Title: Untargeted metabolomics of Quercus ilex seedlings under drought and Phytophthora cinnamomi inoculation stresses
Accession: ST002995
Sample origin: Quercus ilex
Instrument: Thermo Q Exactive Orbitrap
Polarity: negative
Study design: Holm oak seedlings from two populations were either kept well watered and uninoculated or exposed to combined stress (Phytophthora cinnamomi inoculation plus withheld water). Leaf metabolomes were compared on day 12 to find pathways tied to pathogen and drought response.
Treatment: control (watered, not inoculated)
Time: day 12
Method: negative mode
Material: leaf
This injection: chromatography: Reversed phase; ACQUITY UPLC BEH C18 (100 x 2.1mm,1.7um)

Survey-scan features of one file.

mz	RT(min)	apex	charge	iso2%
785.0843	3.64	6.7e5	1	-
676.0525	3.64	6.5e5	1	-
183.0297	3.64	5.6e5	-	-
953.1420	3.64	5.4e5	2	-
203.0561	3.65	1.4e6	-	-
577.1829	3.65	1.2e6	-	-
677.1172	3.65	9.6e5	-	-
591.1142	3.66	1.1e6	-	-
689.0691	3.66	5.8e5	2	-
963.1747	3.66	5.2e5	1	-
175.0610	3.66	5.1e5	-	-
463.0882	3.68	4.0e6	1	-
433.0774	3.68	2.7e6	1	-
327.0507	3.68	2.5e6	1	-
509.0931	3.68	2.5e6	1	6
479.0829	3.68	2.2e6	1	-
561.0650	3.68	2.1e6	1	-
437.1086	3.68	1.6e6	1	-
531.0542	3.68	1.0e6	-	-
345.0612	3.68	9.1e5	1	-
483.0776	3.68	5.3e5	-	-
389.1450	3.68	5.0e5	-	-
169.0141	3.69	3.7e6	1	-
271.0700	3.69	2.0e6	-	-
281.0301	3.69	1.9e6	1	-
112.9816	3.69	1.5e6	-	-
728.1563	3.69	1.1e6	-	-
745.1395	3.69	8.9e5	1	-
301.0590	3.69	8.0e5	-	-
323.0411	3.69	7.6e5	-	-
652.5916	3.69	6.7e5	-	-
112.9816	3.71	1.8e6	-	-
323.1344	3.71	1.5e6	1	-
620.0725	3.71	1.5e6	2	-
403.1242	3.71	1.1e6	1	-
333.1188	3.71	5.5e5	-	-
795.0814	3.71	5.5e5	2	-
391.1241	3.71	5.5e5	-	-
686.0643	3.71	5.4e5	2	-
881.1931	3.72	3.0e6	1	16
343.1031	3.72	1.8e6	-	-
181.0505	3.72	1.4e6	-	-
652.1326	3.72	1.4e6	2	-
611.0674	3.72	1.1e6	2	-
443.1769	3.72	6.3e5	1	-
429.1036	3.73	1.2e6	-	-
419.1194	3.73	8.4e5	-	-
728.6580	3.73	8.0e5	2	-
393.1764	3.73	7.6e5	-	-
383.0980	3.73	7.0e5	-	-
890.6273	3.73	6.3e5	-	-
173.0089	3.73	5.6e5	-	-
645.1221	3.75	3.2e6	1	9
329.0876	3.75	5.5e5	-	-
691.1279	3.76	3.3e6	1	9
613.1116	3.76	2.8e6	1	33
255.0508	3.76	9.9e5	-	-
144.2860	3.76	5.7e5	-	-
640.1298	3.76	5.2e5	1	-
137.0242	3.78	4.6e6	1	-
575.1190	3.78	2.9e6	-	-
695.0707	3.78	1.2e6	-	-
753.1301	3.78	1.2e6	1	11
355.0668	3.78	8.3e5	1	-
158.0821	3.78	8.2e5	-	-
721.1369	3.78	7.9e5	-	-
621.1253	3.78	6.9e5	1	-
573.1044	3.78	5.2e5	-	-
576.1264	3.79	5.2e6	2	-
451.1243	3.79	2.5e6	1	-
417.1036	3.79	1.7e6	1	-
707.1608	3.79	1.2e6	1	-
497.1300	3.79	6.4e5	1	-
663.1357	3.79	6.0e5	2	-
299.0768	3.79	5.3e5	-	-
571.1301	3.80	4.3e6	1	-
319.0854	3.80	1.9e6	1	-
528.0358	3.80	1.5e6	2	-
384.9866	3.80	1.2e6	1	-
108.0217	3.80	1.1e6	-	-
399.0541	3.80	1.1e6	1	-
652.0887	3.80	9.9e5	2	-
739.1880	3.80	7.6e5	1	-
627.1347	3.80	5.7e5	1	-
152.0111	3.80	5.7e5	-	-
751.1513	3.82	3.8e6	1	13
933.0637	3.82	2.1e6	2	-
353.0487	3.82	1.9e6	-	-
963.1748	3.82	1.6e6	1	14
311.1345	3.82	1.4e6	-	-
447.1143	3.82	1.2e6	1	-
96.1345	3.82	6.8e5	-	-
96.1364	3.82	6.7e5	-	-
301.1038	3.82	6.2e5	-	-
487.1668	3.82	6.1e5	-	-
887.1807	3.82	5.2e5	1	-
664.0707	3.83	3.1e6	2	-
359.0982	3.83	1.5e6	-	-
624.0755	3.83	1.2e6	2	-
588.0643	3.83	7.4e5	2	-
183.0661	3.83	7.4e5	-	-
1036.1724	3.83	6.2e5	2	-
652.0584	3.85	3.0e6	2	-
614.0607	3.85	2.4e6	2	-
371.0981	3.85	2.3e6	-	-
475.0336	3.85	1.0e6	2	-
407.0975	3.85	7.3e5	-	-
672.1042	3.85	6.5e5	2	-
652.5291	3.85	6.0e5	2	-
584.1246	3.86	1.8e6	2	-
345.1188	3.86	9.1e5	-	-
652.1326	3.86	5.4e5	2	-
721.1395	3.87	1.3e6	1	-
164.9568	3.87	1.2e6	-	-
383.1193	3.87	8.2e5	-	-
769.1472	3.87	5.9e5	2	-
401.1087	3.89	4.4e6	1	-
747.1000	3.89	3.8e6	-	-
725.1722	3.89	3.1e6	1	9
373.1137	3.89	9.6e5	-	-
783.0684	3.89	7.9e5	-	-
419.1556	3.89	7.2e5	-	-
389.0879	3.89	7.0e5	-	-
537.1722	3.89	4.9e5	1	-
633.0731	3.90	4.8e6	1	8
241.0716	3.90	2.1e6	-	-
316.0327	3.90	1.4e6	2	-
864.1903	3.90	1.2e6	2	-
611.0677	3.90	1.1e6	2	-
222.0771	3.90	7.9e5	-	-
707.1614	3.90	6.3e5	1	-
611.0961	3.90	6.1e5	-	-
355.1509	3.90	5.2e5	-	-
680.1009	3.90	5.1e5	-	-
189.0768	3.91	4.6e6	1	-
147.0662	3.91	2.3e6	-	-
210.0407	3.91	2.0e6	-	-
859.0738	3.91	1.5e6	2	-
723.1557	3.91	1.0e6	1	-
890.1255	3.91	8.4e5	2	-
129.0557	3.91	6.4e5	-	-
651.0508	3.93	3.6e6	2	-
613.0534	3.93	2.9e6	2	-
451.2184	3.93	1.8e6	-	-
601.0546	3.93	1.7e6	2	-
517.1768	3.93	1.3e6	1	-
457.1924	3.93	9.7e5	-	-
399.1506	3.93	8.2e5	-	-
305.0666	3.93	7.4e5	-	-
389.1088	3.93	6.7e5	-	-
393.1764	3.93	6.5e5	-	-
443.1769	3.93	5.4e5	-	-
300.1086	3.94	4.9e6	1	-
508.1007	3.94	1.6e6	-	-
346.1140	3.94	1.6e6	-	-
577.6321	3.94	8.2e5	-	-
403.1242	3.94	8.1e5	-	-
418.1354	3.94	6.0e5	-	-
377.1815	3.94	5.4e5	-	-
764.1044	3.94	5.3e5	-	-
419.0981	3.96	4.6e6	1	-
747.6016	3.96	2.7e6	-	-
355.0668	3.96	2.3e6	1	-
881.1932	3.96	1.4e6	-	-
1017.2096	3.96	1.1e6	1	-
295.0456	3.96	1.0e6	-	-
721.6660	3.96	9.8e5	-	-
609.1249	3.96	9.3e5	-	-
213.0403	3.96	7.6e5	-	-
483.0780	3.96	7.1e5	-	-
672.1028	3.96	6.0e5	-	-
671.0968	3.96	5.8e5	-	-
100.9334	3.97	4.0e6	-	-
191.0196	3.97	2.8e6	-	-
109.0290	3.97	2.7e6	-	-
265.0747	3.97	2.7e6	-	-
117.9286	3.97	1.7e6	-	-
115.9205	3.97	1.4e6	-	-
371.0980	3.97	1.1e6	-	-
313.0922	3.97	1.0e6	-	-
408.0759	3.97	6.4e5	-	-
118.9267	3.97	6.0e5	-	-
417.0827	3.97	5.0e5	-	-
72.2693	3.98	4.3e6	-	-
125.0241	3.98	2.9e6	-	-
112.9873	3.98	2.5e6	-	-
165.0190	3.98	1.7e6	-	-
580.1070	3.98	1.5e6	-	-
286.7520	3.98	1.5e6	-	-
689.1497	3.98	1.4e6	1	-
291.4186	3.98	1.4e6	-	-
130.9440	3.98	1.4e6	-	-
727.1931	3.98	1.3e6	-	-
144.7899	3.98	1.3e6	-	-
401.0552	3.98	1.2e6	-	-
203.0712	3.98	1.2e6	-	-
290.0886	3.98	1.2e6	-	-
179.0348	3.98	1.2e6	-	-
144.9233	3.98	9.8e5	-	-
205.0503	3.98	9.8e5	-	-
